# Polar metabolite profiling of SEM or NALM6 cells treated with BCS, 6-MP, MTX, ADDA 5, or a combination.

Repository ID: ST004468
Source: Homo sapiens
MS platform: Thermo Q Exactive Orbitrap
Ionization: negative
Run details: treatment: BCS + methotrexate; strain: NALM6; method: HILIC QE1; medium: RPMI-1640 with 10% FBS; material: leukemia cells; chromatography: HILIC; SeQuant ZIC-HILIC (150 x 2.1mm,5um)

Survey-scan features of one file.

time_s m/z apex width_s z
570 426.023 9.2e5 5 -
570 379.033 7.0e5 6 -
570 152.035 5.3e5 26 -
570 602.988 5.1e5 5 1
570 212.075 4.8e5 8 -
570 124.041 4.7e5 8 -
570 381.049 4.1e5 6 -
570 261.110 3.7e5 5 -
570 426.939 3.5e5 8 -
571 257.982 3.5e6 6 1
571 259.023 1.9e6 6 1
572 245.972 5.7e6 6 1
572 306.986 4.5e6 6 1
572 138.020 3.8e6 8 1
572 85.030 2.8e6 6 -
572 302.052 2.2e6 6 -
572 88.988 2.1e6 42 -
572 106.996 1.8e6 6 -
572 123.999 1.5e6 6 -
572 366.971 1.5e6 5 -
572 109.041 1.0e6 31 -
572 129.030 9.8e5 18 -
572 78.959 9.0e5 13 -
572 201.004 8.4e5 6 -
572 137.036 7.7e5 19 -
572 152.989 7.2e5 27 -
572 170.046 7.0e5 5 -
572 138.986 7.0e5 19 -
572 323.062 6.8e5 6 -
572 134.047 6.8e5 18 -
572 197.003 6.6e5 8 -
572 154.981 6.3e5 6 -
572 428.058 6.3e5 5 -
572 305.052 6.0e5 6 -
572 364.991 6.0e5 6 1
572 227.961 5.7e5 6 -
572 168.013 5.5e5 6 -
572 335.017 5.1e5 10 -
572 142.015 5.0e5 21 -
572 183.971 5.0e5 5 -
572 200.998 5.0e5 19 -
572 363.038 4.9e5 4 -
572 169.014 4.8e5 15 -
572 135.056 4.7e5 11 -
572 283.265 4.5e5 6 1
572 293.176 4.4e5 8 1
572 453.995 4.3e5 8 -
572 151.051 4.3e5 6 -
572 223.025 4.2e5 5 -
572 275.014 4.2e5 6 -
572 185.987 4.1e5 6 -
572 136.033 4.0e5 27 -
572 123.009 4.0e5 19 -
572 409.099 3.8e5 5 -
572 168.984 3.8e5 21 -
572 183.013 3.8e5 19 -
572 125.025 3.7e5 8 -
572 291.975 3.7e5 4 -
572 172.958 3.6e5 10 -
572 351.094 3.5e5 5 -
576 174.017 3.3e6 8 -
576 146.022 2.1e6 6 -
576 144.007 2.0e6 6 -
576 103.004 1.7e6 8 -
576 180.028 1.5e6 6 -
576 128.012 1.4e6 6 -
576 100.017 1.4e6 6 -
576 99.033 1.1e6 6 -
576 76.988 1.1e6 6 -
576 125.996 5.3e5 6 -
576 150.017 5.2e5 6 -
576 145.038 3.9e5 6 -
576 127.028 3.7e5 8 -
580 183.971 5.5e5 7 -
581 393.013 6.6e6 9 -
581 377.018 4.5e6 10 1
581 395.028 2.8e6 8 1
581 392.017 1.6e6 10 -
581 376.021 1.1e6 11 -
581 394.032 6.8e5 13 -
581 363.002 6.1e6 8 1
581 319.012 3.7e6 7 1
581 349.023 2.5e6 8 -
581 362.006 1.4e6 8 -
581 333.028 1.2e6 8 1
581 275.022 1.0e6 7 1
581 318.016 8.1e5 7 -
581 351.038 7.8e5 8 1
581 247.027 4.1e5 8 -
583 191.020 6.0e6 7 1
583 96.970 4.6e6 7 -
583 75.009 4.2e6 7 -
583 177.004 2.3e6 7 -
583 201.004 1.6e6 7 -
583 209.031 1.1e6 7 -
583 130.023 1.0e6 10 -
583 161.046 9.2e5 10 -
583 80.965 8.2e5 8 -
583 345.058 7.2e5 7 -
583 78.959 5.7e5 7 -
583 161.009 4.9e5 8 -
583 243.063 4.8e5 7 1
583 171.007 3.6e5 8 -
583 140.035 3.5e5 11 -
585 273.073 1.1e6 8 1
588 76.988 7.0e5 7 -
591 94.981 5.9e6 7 -
591 578.960 5.8e6 4 1
591 407.028 4.6e6 3 1
591 363.002 4.4e6 5 -
591 392.017 4.4e6 3 -
591 306.986 4.1e6 4 1
591 349.023 3.9e6 3 1
591 170.994 3.5e6 7 -
591 106.996 2.8e6 8 1
591 425.039 2.4e6 3 1
591 302.052 2.4e6 4 1
591 382.966 2.2e6 3 1
591 257.982 2.2e6 4 1
591 183.971 1.6e6 8 -
591 185.009 1.4e6 7 -
591 406.032 1.2e6 3 -
591 362.006 1.2e6 4 -
591 335.976 1.1e6 3 1
591 379.033 1.0e6 3 -
591 379.966 1.0e6 3 1
591 381.982 1.0e6 3 -
591 227.961 1.0e6 4 1
591 335.017 8.7e5 4 -
591 348.027 8.7e5 4 -
591 391.034 8.5e5 4 -
591 192.052 8.5e5 7 -
591 245.972 8.2e5 4 -
591 321.047 8.0e5 4 1
591 465.089 7.6e5 5 1
591 321.028 6.1e5 3 -
591 289.034 6.0e5 4 1
591 198.004 5.5e5 10 -
591 361.023 5.4e5 7 -
591 266.089 5.2e5 4 -
591 424.043 5.1e5 4 -
591 365.037 5.0e5 5 1
591 368.009 4.7e5 4 -
591 338.074 4.7e5 4 1
591 164.028 4.6e5 7 -
591 294.084 4.3e5 4 -
591 141.019 4.1e5 10 -
591 118.015 4.1e5 8 -
591 277.038 3.7e5 8 -
591 367.052 3.7e5 5 -
591 168.991 3.7e5 7 -
591 116.983 3.7e5 7 -
591 172.958 3.6e5 8 -
591 146.010 3.6e5 8 -
591 277.057 3.5e5 4 -
591 276.988 3.5e5 6 -
594 392.017 3.7e6 3 -
594 306.986 3.6e6 3 1
594 349.023 2.2e6 3 -
594 425.028 2.2e6 3 -
594 365.084 1.5e6 3 -
594 382.966 1.4e6 3 -
594 379.033 1.3e6 3 1
594 351.038 1.1e6 3 -
594 164.057 7.3e5 10 -
594 335.017 7.2e5 3 1
594 348.026 6.4e5 4 -
594 321.028 5.0e5 4 -
594 259.985 4.6e5 3 -
594 135.034 4.2e5 5 -
594 335.074 3.8e5 3 -
599 579.963 4.1e5 4 -
599 427.958 3.5e5 4 -
599 127.004 4.3e6 8 -
599 437.019 1.6e6 5 -
599 351.038 1.2e6 4 1
599 379.033 9.0e5 3 -
599 307.048 8.6e5 4 -
599 228.997 6.9e5 3 1
599 279.053 6.4e5 4 1
602 96.970 3.7e6 10 -
602 415.037 3.1e6 4 1
602 393.013 2.1e6 9 -
602 426.955 2.1e6 8 1
602 72.993 1.6e6 10 -
602 578.960 1.5e6 8 1
602 228.997 1.2e6 3 -
602 85.030 1.1e6 11 -
602 170.994 8.1e5 6 -
602 161.009 7.3e5 8 -
602 185.009 5.3e5 8 -
602 227.961 5.1e5 8 -
602 335.976 3.5e5 8 -
605 565.049 4.0e5 9 -
606 127.004 4.4e6 6 -
606 257.982 1.2e6 8 1
606 527.958 7.4e5 11 -
606 351.038 7.0e5 8 -
606 134.048 4.8e5 21 -
606 423.053 4.0e5 15 -
607 456.994 9.0e5 13 -
607 75.009 6.8e6 11 -
607 87.009 2.6e6 11 -
607 191.020 2.6e6 10 -
607 89.025 2.4e6 11 -
607 263.476 1.8e6 5 2
607 426.022 1.7e6 5 1
607 228.997 1.1e6 5 -
607 368.009 1.1e6 4 -
607 86.025 8.5e5 13 -
607 71.014 7.0e5 11 -
607 382.966 4.2e5 9 -
607 458.040 4.0e5 8 -
607 357.970 3.7e5 3 -
611 174.017 2.5e6 6 -
612 505.989 6.0e6 3 -
612 426.022 1.2e6 8 -
612 137.034 1.1e6 6 -
612 263.476 9.9e5 3 -
612 257.982 8.1e5 8 -
612 415.037 5.5e5 5 1
612 165.040 5.2e5 5 -
617 368.009 2.3e6 6 1
622 357.970 4.5e6 10 1
622 182.010 3.1e6 15 -
622 368.009 2.7e6 4 -
622 115.004 2.4e6 13 -
622 426.022 2.3e6 3 1
622 169.992 2.1e6 16 -
622 407.028 1.9e6 10 1
622 257.982 1.9e6 4 1
622 393.013 1.8e6 14 1
622 351.038 1.7e6 7 1
622 110.025 1.6e6 16 -
622 437.019 1.3e6 4 1
622 366.971 1.2e6 3 1
622 379.033 1.2e6 5 1
622 179.056 1.1e6 13 -
622 126.020 1.0e6 13 -
622 255.233 1.0e6 4 1
622 136.040 1.0e6 16 -
622 426.955 9.7e5 12 -
622 142.999 9.6e5 13 -
622 228.997 8.6e5 10 1
622 109.041 7.7e5 13 -
622 73.017 7.7e5 8 -
622 134.047 7.5e5 5 -
622 279.053 7.4e5 5 1
622 114.020 7.4e5 10 -
622 103.004 7.3e5 10 -
622 307.048 7.3e5 4 -
622 302.052 6.3e5 9 -
622 259.023 6.0e5 4 -
622 307.989 5.7e5 4 -
622 392.017 5.6e5 10 -
622 152.989 5.2e5 13 -
622 212.075 5.0e5 13 -
622 335.074 5.0e5 7 -
622 197.003 4.7e5 13 -
622 364.991 4.6e5 3 1
622 140.035 4.3e5 15 -
622 350.042 4.3e5 4 -
622 322.981 4.1e5 4 -
622 85.004 4.1e5 8 -
622 409.100 4.1e5 4 -
622 168.013 4.0e5 11 -
622 153.031 3.8e5 15 -
622 372.004 3.7e5 8 1
622 363.039 3.6e5 4 -
622 200.998 3.6e5 16 -
622 391.033 3.5e5 7 -
624 105.019 6.1e6 10 1
624 129.019 6.0e6 13 -
624 175.025 5.8e6 13 1
624 147.030 3.9e6 13 1
624 163.025 3.7e6 8 -
624 75.009 2.1e6 8 -
624 111.009 1.8e6 11 -
624 117.019 1.1e6 13 -
624 99.009 9.2e5 13 -
624 89.025 8.2e5 13 -
624 88.004 7.7e5 13 -
624 173.009 7.1e5 15 -
624 158.010 5.6e5 11 -
624 157.025 5.2e5 13 -
624 166.015 4.0e5 13 -
624 85.030 3.5e5 13 -
625 101.024 1.1e6 13 -
625 191.020 8.2e5 11 -
625 188.020 5.0e5 11 -
628 306.986 3.7e6 3 -
628 422.039 2.9e6 3 -
628 138.020 2.5e6 16 -
628 123.999 1.5e6 15 -
628 425.039 8.4e5 10 1
628 341.073 7.8e5 3 1
628 421.043 6.4e5 4 -
628 406.032 6.1e5 3 -
628 527.958 5.7e5 3 -
628 157.012 5.6e5 15 -
628 134.046 5.0e5 10 -
628 283.265 4.5e5 3 -
628 293.176 4.5e5 5 1
628 177.031 4.4e5 13 -
628 259.985 4.4e5 3 -
628 138.986 3.7e5 13 -
628 152.035 3.6e5 23 -
628 424.042 3.4e5 5 -
633 334.011 2.3e6 8 -
633 246.991 1.4e6 9 -
633 263.022 6.1e5 13 1
637 334.023 5.2e5 11 1
637 316.012 4.4e5 13 -
637 405.032 3.5e5 10 -
640 191.020 1.2e6 7 -
641 94.981 5.6e6 8 -
641 127.999 3.3e6 8 -
641 306.986 3.3e6 7 -
641 404.028 2.8e6 11 -
641 106.996 2.7e6 8 -
641 578.961 1.9e6 3 1
641 422.040 1.7e6 8 -
641 337.022 1.5e6 3 -
641 257.982 1.4e6 7 -
641 382.966 1.3e6 7 1
641 188.020 1.3e6 7 -
641 313.005 1.2e6 3 -
641 133.014 1.2e6 7 -
641 126.020 9.2e5 8 -
641 335.016 8.8e5 10 -
641 122.025 8.2e5 10 -
641 517.998 7.8e5 4 1
641 261.949 7.7e5 16 -
641 366.971 7.4e5 8 -
641 129.031 6.6e5 7 -
641 173.009 6.6e5 7 -
641 403.032 6.4e5 11 -
641 255.233 6.3e5 7 1
641 166.015 5.7e5 8 -
641 261.967 5.0e5 4 -
641 157.025 4.9e5 8 -
641 267.036 4.3e5 3 -
641 335.074 4.2e5 7 1
641 364.991 3.9e5 7 -
641 176.028 3.9e5 8 -
641 177.031 3.8e5 8 -
641 237.025 3.7e5 3 -
641 335.063 3.6e5 7 -
641 98.025 3.5e5 7 -
641 546.988 3.5e5 3 -
648 145.014 5.0e6 7 -
648 105.019 2.9e6 7 -
648 110.025 1.4e6 7 -
648 166.015 7.4e5 7 -
648 237.026 4.0e5 5 -
650 304.996 6.7e6 3 1
650 306.016 5.9e6 4 -
650 578.960 4.6e6 4 1
650 306.986 3.7e6 3 1
650 426.058 3.0e6 3 -
650 424.043 2.5e6 8 -
650 263.022 2.1e6 3 1
650 313.005 1.8e6 3 1
650 123.999 1.8e6 7 -
650 406.044 1.8e6 4 1
650 257.982 1.7e6 3 1
650 304.000 1.7e6 4 -
650 382.966 1.6e6 4 1
650 424.055 1.4e6 3 -
650 233.011 1.4e6 4 -
650 505.989 1.2e6 5 -
650 337.023 1.1e6 8 1
650 362.085 1.1e6 3 1
650 409.044 1.1e6 3 1
650 245.011 1.1e6 5 1
650 136.040 1.0e6 7 -
650 517.998 1.0e6 4 1
650 335.017 1.0e6 4 -
650 336.058 9.2e5 4 1
650 546.988 9.1e5 4 1
650 267.036 8.5e5 7 1
650 235.027 8.2e5 4 -
650 242.031 7.1e5 5 1
650 134.047 6.9e5 7 -
650 255.233 6.6e5 4 -
650 441.050 6.1e5 5 1
650 340.982 5.7e5 4 -
650 383.017 5.4e5 4 -
650 381.982 5.0e5 4 -
650 262.026 4.9e5 4 -
650 409.099 4.7e5 5 -
650 443.014 4.7e5 4 -
650 288.976 4.7e5 6 2
650 405.048 4.7e5 4 -
650 379.966 4.6e5 4 -
650 381.049 4.4e5 4 -
650 423.058 4.3e5 4 -
650 191.037 4.0e5 7 -
650 312.008 4.0e5 4 -
650 439.035 3.6e5 5 1
